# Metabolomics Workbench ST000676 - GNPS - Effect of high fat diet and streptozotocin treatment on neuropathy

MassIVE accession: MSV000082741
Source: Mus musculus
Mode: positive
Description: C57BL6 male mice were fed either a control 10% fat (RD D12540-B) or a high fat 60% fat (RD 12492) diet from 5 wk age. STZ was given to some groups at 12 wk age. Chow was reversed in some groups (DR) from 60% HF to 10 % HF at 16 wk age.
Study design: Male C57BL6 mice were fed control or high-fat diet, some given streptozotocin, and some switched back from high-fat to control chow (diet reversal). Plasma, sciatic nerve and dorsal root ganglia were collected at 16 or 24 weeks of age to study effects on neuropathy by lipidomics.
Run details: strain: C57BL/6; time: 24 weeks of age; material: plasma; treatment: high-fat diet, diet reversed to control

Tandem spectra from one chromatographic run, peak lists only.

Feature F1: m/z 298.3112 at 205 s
98.976	2
116.113	1
122.033	1
136.923	1
149.023	13
150.027	17
151.028	20
196.908	1
205.077	3
206.088	2
207.091	6
239.148	1
256.259	7
256.944	1
256.966	5
263.240	1
281.166	9
298.310	100

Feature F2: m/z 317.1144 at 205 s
88.112	1
98.976	3
128.957	2
149.094	1
215.104	1
233.149	2
233.191	3
256.966	22
258.247	1
282.254	2
299.176	3
300.167	5
317.117	100

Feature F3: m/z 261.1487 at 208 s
88.111	4
98.978	74
99.975	42
139.997	5
141.006	16
159.001	23
160.002	6
178.042	6
202.922	25
244.149	31
261.149	100

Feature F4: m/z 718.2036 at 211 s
184.071	3
557.169	2
616.178	100
617.168	2
718.205	21

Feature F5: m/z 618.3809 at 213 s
88.112	18
455.348	1
500.160	1
506.207	1
531.251	1
558.170	2
559.162	3
577.193	1
618.380	100

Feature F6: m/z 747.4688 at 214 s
177.089	9
185.079	3
276.097	8
400.144	4
413.275	7
414.273	3
438.191	4
438.215	4
456.225	10
506.199	41
547.333	4
562.256	28
562.289	4
600.301	9
618.318	100
674.382	43
685.156	4
730.451	36

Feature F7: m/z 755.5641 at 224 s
126.021	4
337.253	6
355.264	6
462.268	26
480.280	100
498.289	53
738.536	38
755.562	54

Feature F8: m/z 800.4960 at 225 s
59.063	3
149.022	7
150.025	3
167.036	3
168.036	1
184.072	2
261.149	1
262.154	1
279.156	3
280.162	2
391.286	17
392.290	30
393.293	20
409.321	2
740.517	2
782.530	1
782.557	2
800.501	100

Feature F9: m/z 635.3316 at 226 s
163.111	2
215.138	1
219.174	4
223.051	1
241.195	1
271.207	2
279.116	2
297.124	1
335.170	1
361.099	2
411.076	1
417.161	1
467.138	7
523.200	13
579.262	20
618.183	1
635.327	100

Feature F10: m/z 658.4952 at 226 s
133.065	2
177.089	23
459.257	6
616.174	2
617.179	17
623.420	1
641.340	1
641.410	2
656.406	1
658.491	100

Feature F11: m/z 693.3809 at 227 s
59.063	4
301.142	5
302.144	5
303.149	3
413.269	7
414.270	13
415.271	11
633.177	1
693.381	100

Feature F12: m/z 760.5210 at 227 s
148.003	4
184.072	2
219.172	1
220.180	1
395.247	1
484.250	2
502.261	16
520.272	12
525.292	1
631.307	1
631.334	1
687.388	1
742.503	4
743.435	1
758.077	1
760.515	100

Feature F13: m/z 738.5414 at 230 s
88.111	6
126.021	7
219.174	6
337.260	5
348.332	18
355.267	8
415.292	4
462.271	26
464.280	7
480.275	100
498.290	59
549.407	5
618.188	4
651.373	9
720.492	4
720.526	8
721.360	5
721.451	8

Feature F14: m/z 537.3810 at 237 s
59.066	3
129.055	3
147.064	3
151.034	3
239.234	4
281.056	6
282.043	3
371.300	2
385.293	39
393.270	7
403.310	36
417.335	15
453.177	2
477.366	19
504.108	2
519.351	4
519.373	7
537.382	100

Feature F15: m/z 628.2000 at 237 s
207.032	4
223.063	18
241.075	3
266.997	14
281.052	15
297.080	6
341.022	14
355.071	74
371.101	100
429.090	15
445.118	23
593.164	7
611.162	7
611.312	4
611.341	2
628.195	70

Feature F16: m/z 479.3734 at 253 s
88.113	100
89.115	22
125.060	3
151.075	5
153.054	15
165.092	6
179.106	4
237.153	3
251.162	5
265.182	5
279.199	6
293.211	9
307.226	9
321.244	11
335.262	7
391.323	13
419.355	47
461.366	28

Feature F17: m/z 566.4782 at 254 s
88.113	26
95.088	2
161.134	5
175.154	3
215.189	3
229.202	3
243.210	3
257.222	4
259.244	3
287.270	2
369.352	100
369.385	6
415.285	4
566.473	81

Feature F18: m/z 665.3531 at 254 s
119.085	18
133.064	17
235.144	3
237.163	28
279.129	7
307.121	8
411.174	8
411.190	6
429.177	3
429.189	3
441.174	1
441.200	2
531.276	3
545.248	3
545.299	1
621.320	2
648.383	3
665.348	100

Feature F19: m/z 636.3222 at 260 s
563.234	3
589.285	10
619.297	100
636.323	13

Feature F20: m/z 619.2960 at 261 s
117.010	2
361.157	2
417.225	1
533.208	1
533.241	1
560.162	1
563.239	5
578.193	1
589.285	11
617.337	1
619.294	100

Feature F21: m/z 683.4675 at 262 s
59.062	4
119.085	13
133.063	13
237.165	9
238.168	7
293.208	5
301.141	8
307.119	6
308.120	7
411.182	7
412.180	5
412.201	4
413.268	5
532.275	18
546.252	9
642.283	41
642.412	8
666.355	100

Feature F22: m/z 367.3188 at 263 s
88.077	1
88.112	63
89.114	26
280.097	1
322.314	4
367.318	100

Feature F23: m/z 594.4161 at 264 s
119.085	26
307.227	2
443.322	7
457.297	5
487.078	2
577.391	100
594.415	73

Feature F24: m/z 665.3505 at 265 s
59.062	6
88.111	2
119.084	9
133.066	9
184.069	2
235.146	3
237.161	7
237.173	6
251.140	4
279.124	4
387.332	2
411.182	6
429.182	3
441.195	3
531.266	3
545.250	2
605.292	2
665.350	100

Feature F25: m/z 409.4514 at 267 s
57.071	2
71.087	3
113.131	2
114.134	1
149.022	63
150.026	31
167.033	10
168.038	5
261.146	2
262.153	2
279.159	4
280.163	7
392.289	65
409.452	100

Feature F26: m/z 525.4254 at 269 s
59.063	18
88.110	3
184.073	10
185.077	4
379.374	3
405.233	2
437.316	2
465.173	2
465.328	2
484.375	2
490.217	2
490.382	2
507.362	3
507.384	3
508.229	2
508.314	2
508.427	6
525.425	100

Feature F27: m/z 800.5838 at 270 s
149.022	3
184.073	11
338.340	1
391.283	7
392.288	11
393.292	6
409.455	2
410.453	3
445.363	2
463.377	3
480.280	6
498.287	4
766.574	3
782.568	67
783.591	6
800.572	100

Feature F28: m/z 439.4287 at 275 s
60.047	7
101.107	2
102.091	67
102.127	52
174.050	2
285.171	3
286.161	2
286.182	3
338.329	11
338.344	20
357.144	2
379.287	2
398.294	26
422.357	3
439.431	100

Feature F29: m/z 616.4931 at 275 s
149.023	30
205.085	32
279.158	100
498.145	6
557.164	41
558.166	3
614.219	4

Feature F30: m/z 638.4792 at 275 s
301.141	42
360.323	3
377.093	4
621.312	100
638.481	7

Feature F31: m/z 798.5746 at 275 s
149.023	10
167.035	4
184.072	9
261.151	3
279.159	6
391.285	87
408.310	4
780.562	26
781.382	2
798.566	100

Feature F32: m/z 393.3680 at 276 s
57.070	4
67.053	3
71.086	4
72.090	3
109.101	26
113.132	4
149.022	100
150.025	87
151.027	62
167.034	11
168.035	13
169.040	9
262.152	3
267.271	4
279.160	7
280.162	9
281.163	8
281.176	5

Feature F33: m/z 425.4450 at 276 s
88.076	7
88.112	100
324.319	5
425.447	39

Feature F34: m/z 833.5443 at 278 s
163.111	2
184.071	1
217.157	1
219.173	6
417.160	28
486.230	4
498.222	2
524.271	2
542.279	1
562.330	1
592.267	16
648.326	9
704.391	7
742.444	2
760.455	2
798.488	1
798.512	2
833.546	100

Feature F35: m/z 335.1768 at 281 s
149.023	7
159.083	7
193.040	3
205.038	4
215.144	9
223.051	8
243.159	4
243.177	9
256.960	4
256.970	3
271.200	11
271.213	12
274.823	3
277.145	2
279.115	15
281.135	12
283.143	10
335.179	100

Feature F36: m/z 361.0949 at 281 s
91.056	5
147.021	5
149.035	6
159.023	8
163.075	9
164.080	11
205.046	6
215.147	19
223.054	26
249.063	4
279.116	25
297.129	5
301.144	3
301.177	5
305.035	30
305.139	3
343.090	3
361.095	100

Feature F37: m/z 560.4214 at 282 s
88.113	19
560.426	100

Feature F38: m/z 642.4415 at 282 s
119.084	4
385.297	3
456.130	2
457.135	3
487.338	2
505.356	6
511.191	3
512.200	10
513.196	10
568.260	5
569.262	13
624.328	3
625.324	100
625.412	24
642.442	15

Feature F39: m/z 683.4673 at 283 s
335.180	2
336.181	3
337.181	2
454.130	3
455.132	4
509.189	4
510.189	13
511.190	21
566.256	9
567.255	21
621.316	4
622.315	20
623.319	100
683.469	2

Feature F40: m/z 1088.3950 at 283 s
467.237	18
467.261	6
468.232	9
468.254	13
468.263	6
565.247	5
616.181	100
621.303	21
643.276	8
643.305	28
644.291	19
644.316	19
1044.281	9
1058.362	9

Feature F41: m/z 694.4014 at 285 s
74.098	13
509.189	1
565.261	1
579.534	36
621.307	5
643.299	1
694.404	100

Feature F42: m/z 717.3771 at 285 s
97.076	40
184.072	16
566.229	3
616.140	4
616.182	17
616.214	2
621.298	5
621.325	1
622.320	22
623.319	1
638.331	1
639.339	8
659.258	8
699.256	1
717.382	100

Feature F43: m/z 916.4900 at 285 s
509.186	7
565.252	13
621.313	100
638.339	30
916.495	4

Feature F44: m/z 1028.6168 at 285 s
391.287	2
509.192	4
565.249	8
621.313	100
638.340	36
1028.612	13

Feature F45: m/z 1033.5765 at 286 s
413.268	45
621.316	2
641.286	2
643.294	77
1033.573	100

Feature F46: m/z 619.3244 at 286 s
431.139	20
509.171	7
560.180	7
565.266	22
601.461	15
601.483	35
602.348	31
619.317	100

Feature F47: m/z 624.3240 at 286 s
223.052	2
224.056	2
225.056	2
272.209	2
280.119	2
281.119	2
336.181	2
337.184	2
338.186	1
454.126	2
455.129	4
456.134	4
510.186	3
511.194	14
512.195	20
567.253	5
568.260	17
624.321	100

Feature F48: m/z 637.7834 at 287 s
215.143	3
223.052	6
271.206	7
279.115	8
335.178	12
397.061	3
453.124	11
509.186	28
565.249	34
619.335	2
621.311	100

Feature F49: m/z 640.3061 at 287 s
223.052	4
224.056	3
272.210	3
279.116	3
280.119	4
281.122	2
335.179	3
336.182	5
337.185	4
454.129	5
455.131	7
509.187	4
510.191	18
511.194	26
566.254	11
567.257	31
622.317	10
623.318	100

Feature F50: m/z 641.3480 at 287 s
336.182	2
455.130	3
456.133	3
510.190	3
511.194	12
512.197	16
567.255	6
568.260	17
623.319	7
624.322	100
641.349	20

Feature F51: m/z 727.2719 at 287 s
62.984	2
622.296	3
643.300	4
644.288	3
644.317	2
645.301	41
683.288	100
686.233	13

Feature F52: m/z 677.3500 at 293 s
616.179	8
617.176	100
677.354	19

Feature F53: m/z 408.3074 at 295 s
57.072	2
71.087	3
113.132	3
149.023	100
167.033	16
261.150	4
279.160	11
391.286	70

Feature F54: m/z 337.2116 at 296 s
59.062	100
279.096	5
337.211	55

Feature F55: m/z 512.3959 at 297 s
85.029	10
125.056	8
333.316	12
335.336	9
361.269	9
375.325	31
379.362	10
389.348	9
391.356	29
407.355	57
417.333	14
419.355	23
435.350	71
449.364	25
453.398	14
477.376	9
495.372	54
512.399	100

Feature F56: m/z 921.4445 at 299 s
301.142	54
643.295	100
921.454	100

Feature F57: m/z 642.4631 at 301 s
105.070	11
385.296	6
505.354	7
519.335	3
607.398	2
625.412	100

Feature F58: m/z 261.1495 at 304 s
71.084	8
98.975	100
98.986	14
99.976	18
99.986	5
140.980	49
158.999	29
160.005	35
244.125	14

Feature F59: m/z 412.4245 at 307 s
59.062	56
88.109	8
88.121	4
97.104	2
100.110	12
297.270	20
324.330	21
395.351	23
395.380	34
395.403	19
412.421	100

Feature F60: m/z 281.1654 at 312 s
121.026	4
122.032	4
123.034	3
149.023	51
150.026	81
151.028	100
205.083	3
206.089	8
207.090	17
281.166	27

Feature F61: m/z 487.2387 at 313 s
97.076	3
147.020	7
147.117	3
165.031	4
165.091	4
210.987	3
229.003	3
305.033	5
361.102	9
417.159	100
427.365	5
445.366	6
487.241	54

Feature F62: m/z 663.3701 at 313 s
59.063	9
279.159	3
301.136	1
385.204	3
385.256	5
551.327	2
607.399	2
646.286	2
646.370	3
646.491	2
661.259	4
663.376	100

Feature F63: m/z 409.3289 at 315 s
57.070	4
71.085	3
113.131	5
149.023	100
150.026	44
165.089	4
167.033	15
168.034	6
280.163	10
338.255	3
350.353	2
356.271	8
374.296	7
391.391	2
392.288	99
392.353	4

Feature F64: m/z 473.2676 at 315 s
59.063	14
229.001	2
301.137	2
305.030	3
414.264	2
417.150	6
417.164	9
417.189	2
456.402	1
473.266	100

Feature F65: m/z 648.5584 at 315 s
159.115	3
337.253	17
343.262	2
355.264	92
373.272	100
390.051	2
391.284	96
613.511	2
631.529	8
648.556	44

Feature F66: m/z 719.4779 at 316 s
184.073	39
219.173	35
301.141	2
441.301	8
496.280	3
558.159	3
616.182	18
617.182	100
618.167	2
702.450	42
719.476	53

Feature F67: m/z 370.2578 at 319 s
59.068	3
88.110	3
111.115	2
118.921	3
119.082	2
136.928	3
162.945	21
164.957	6
184.073	3
222.015	3
222.025	1
262.244	2
262.258	6
335.332	12
353.338	27
353.366	2
361.244	24
370.259	100

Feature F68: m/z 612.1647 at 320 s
207.033	17
223.066	27
265.027	3
267.003	3
267.013	3
281.051	88
297.082	63
299.061	15
355.071	94
371.104	6
373.078	5
487.068	8
595.120	5
595.146	22
612.166	100

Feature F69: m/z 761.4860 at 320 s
163.111	4
179.105	3
184.073	6
185.072	2
219.174	83
540.480	3
550.490	3
576.281	2
632.338	30
688.397	43
702.573	6
703.568	37
723.553	7
731.526	2
744.458	23
761.492	100

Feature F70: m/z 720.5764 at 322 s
184.074	13
335.240	7
353.249	20
371.249	11
391.281	7
427.288	8
445.295	11
463.306	23
540.500	13
558.508	34
616.164	7
616.188	20
617.187	5
618.177	17
621.350	100
691.006	5
703.518	5
703.547	53

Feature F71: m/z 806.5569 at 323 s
184.072	12
185.078	1
537.346	1
550.351	1
606.409	1
650.445	1
660.466	2
661.466	26
662.481	1
706.463	2
724.547	5
760.548	2
789.526	1
806.557	100

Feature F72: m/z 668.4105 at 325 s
159.081	7
215.143	5
231.078	4
253.127	7
309.186	3
539.252	10
595.316	43
623.353	3
651.378	100
668.407	21

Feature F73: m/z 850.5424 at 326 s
184.072	4
667.469	10
791.467	11
832.589	14
850.546	100

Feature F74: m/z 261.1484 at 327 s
59.063	11
93.068	5
98.977	100
99.978	15
140.004	23
159.991	44
226.182	19
